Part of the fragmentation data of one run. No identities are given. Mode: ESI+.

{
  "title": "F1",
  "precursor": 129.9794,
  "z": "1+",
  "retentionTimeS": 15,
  "mzs": [69.0701, 71.9295, 72.9373, 86.0965, 87.0998, 88.0043, 90.9477, 97.0093, 99.0032, 107.9504, 113.9638, 121.9662, 122.0194, 125.9612],
  "intensities": [0.044, 0.040, 0.254, 1.000, 0.059, 0.060, 0.127, 0.068, 0.097, 0.052, 0.156, 0.045, 0.201, 0.085]
}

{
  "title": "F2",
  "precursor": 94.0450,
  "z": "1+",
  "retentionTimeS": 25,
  "mzs": [56.9652, 58.9982, 62.0241, 71.0293, 72.0280, 75.0099, 77.0085, 79.0180, 80.0345, 81.0332, 82.0139, 84.0150, 88.0232],
  "intensities": [0.120, 0.014, 0.027, 1.000, 0.175, 0.012, 0.017, 0.019, 0.234, 0.049, 0.012, 0.046, 0.012]
}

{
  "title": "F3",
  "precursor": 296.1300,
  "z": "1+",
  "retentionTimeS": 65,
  "mzs": [61.0110, 70.0653, 84.0811, 86.0965, 87.0996, 97.0286, 120.0809, 122.0712, 136.0619, 164.0930, 165.0971, 182.0807, 183.0732, 296.1326],
  "intensities": [0.028, 0.030, 0.020, 0.252, 0.020, 0.019, 0.018, 0.027, 0.677, 1.000, 0.079, 0.020, 0.027, 0.238]
}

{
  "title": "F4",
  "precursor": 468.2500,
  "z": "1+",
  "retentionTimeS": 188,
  "mzs": [81.0700, 86.0964, 99.0805, 180.1018, 271.1437, 271.2042, 285.1586, 286.1619, 301.1532, 343.1647, 344.1725, 345.1425, 345.1771, 468.2495],
  "intensities": [0.024, 0.020, 0.023, 0.021, 0.034, 0.026, 0.151, 0.028, 0.020, 0.176, 1.000, 0.026, 0.229, 0.297]
}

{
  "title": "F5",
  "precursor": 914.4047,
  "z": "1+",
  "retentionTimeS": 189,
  "mzs": [126.0220, 148.0757, 166.0862, 167.0896, 194.0813, 273.1588, 291.1691, 301.1535, 302.1571, 319.1644, 320.1678, 321.1793, 337.2520, 462.2669],
  "intensities": [0.077, 0.472, 0.743, 0.068, 0.329, 0.318, 0.085, 0.441, 0.080, 1.000, 0.183, 0.062, 0.077, 0.168]
}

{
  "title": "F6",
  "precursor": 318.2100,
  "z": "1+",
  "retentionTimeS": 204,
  "mzs": [81.0699, 95.0854, 107.0855, 109.1012, 121.1013, 131.0856, 145.1013, 147.1170, 148.0755, 166.0862, 187.1482, 253.1947, 271.2048, 318.2131],
  "intensities": [0.264, 0.293, 0.294, 0.281, 0.314, 0.218, 0.218, 0.260, 0.257, 0.315, 0.275, 0.354, 0.366, 1.000]
}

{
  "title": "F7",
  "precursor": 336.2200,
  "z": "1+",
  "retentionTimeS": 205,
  "mzs": [81.0700, 95.0854, 107.0867, 109.1012, 121.1013, 124.0757, 147.1169, 159.1166, 209.1327, 255.2104, 272.2085, 289.2204, 317.2162, 318.2133],
  "intensities": [0.830, 0.976, 0.880, 0.849, 1.000, 0.619, 0.641, 0.571, 0.658, 0.576, 0.613, 0.588, 0.765, 0.945]
}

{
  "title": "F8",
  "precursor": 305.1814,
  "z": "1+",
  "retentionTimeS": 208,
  "mzs": [95.0854, 109.1013, 119.0856, 124.0757, 133.1013, 147.1169, 159.1167, 180.1019, 181.1054, 185.1325, 241.1947, 259.2050, 260.2083, 287.1994],
  "intensities": [0.038, 0.056, 0.032, 0.029, 0.024, 0.026, 0.032, 1.000, 0.133, 0.021, 0.076, 0.111, 0.027, 0.071]
}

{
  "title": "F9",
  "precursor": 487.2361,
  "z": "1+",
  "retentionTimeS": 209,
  "mzs": [70.0654, 86.0965, 107.0856, 145.1013, 159.1168, 180.1047, 199.1483, 209.1326, 213.1640, 227.1431, 353.2469, 405.2091, 433.2044, 451.2153],
  "intensities": [0.616, 0.796, 0.723, 0.701, 0.548, 1.000, 0.580, 0.813, 0.745, 0.606, 0.716, 0.740, 0.981, 0.973]
}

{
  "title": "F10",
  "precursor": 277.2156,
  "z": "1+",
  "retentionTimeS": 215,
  "mzs": [67.0545, 79.0543, 81.0700, 93.0698, 95.0855, 107.0854, 121.1011, 131.0857, 135.1169, 149.0233, 157.1010, 213.1636, 231.1742, 259.1729],
  "intensities": [0.341, 0.342, 0.678, 0.768, 0.396, 0.501, 0.526, 0.351, 0.452, 0.333, 0.348, 1.000, 0.775, 0.427]
}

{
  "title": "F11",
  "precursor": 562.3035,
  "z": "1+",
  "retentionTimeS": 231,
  "mzs": [95.0854, 145.1011, 159.1164, 253.1945, 269.1891, 393.2782, 394.2817, 411.2889, 412.2925, 429.2998, 430.3031, 431.3060, 482.3476, 483.3508],
  "intensities": [0.036, 0.039, 0.039, 0.027, 0.066, 0.119, 0.035, 0.250, 0.088, 1.000, 0.339, 0.040, 0.517, 0.177]
}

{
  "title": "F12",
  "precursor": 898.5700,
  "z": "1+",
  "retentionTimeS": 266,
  "mzs": [159.1169, 213.1638, 247.1690, 337.2513, 355.2628, 356.2662, 357.2782, 358.2816, 373.2735, 374.2769, 391.2843, 392.3210, 426.3218, 427.3243],
  "intensities": [0.035, 0.034, 0.039, 0.048, 0.626, 0.184, 0.218, 0.057, 1.000, 0.252, 0.072, 0.044, 0.128, 0.037]
}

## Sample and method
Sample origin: Mus musculus
Instrument: Q Exactive
Health: obstructive sleep apnea model
Time: age 13.5 weeks
Medium: high-fat diet
Method: RPLC positive mode Q Exactive
Genotype: Ldlr knockout
Treatment: intermittent hypoxia and hypercapnia
Material: feces
Dataset: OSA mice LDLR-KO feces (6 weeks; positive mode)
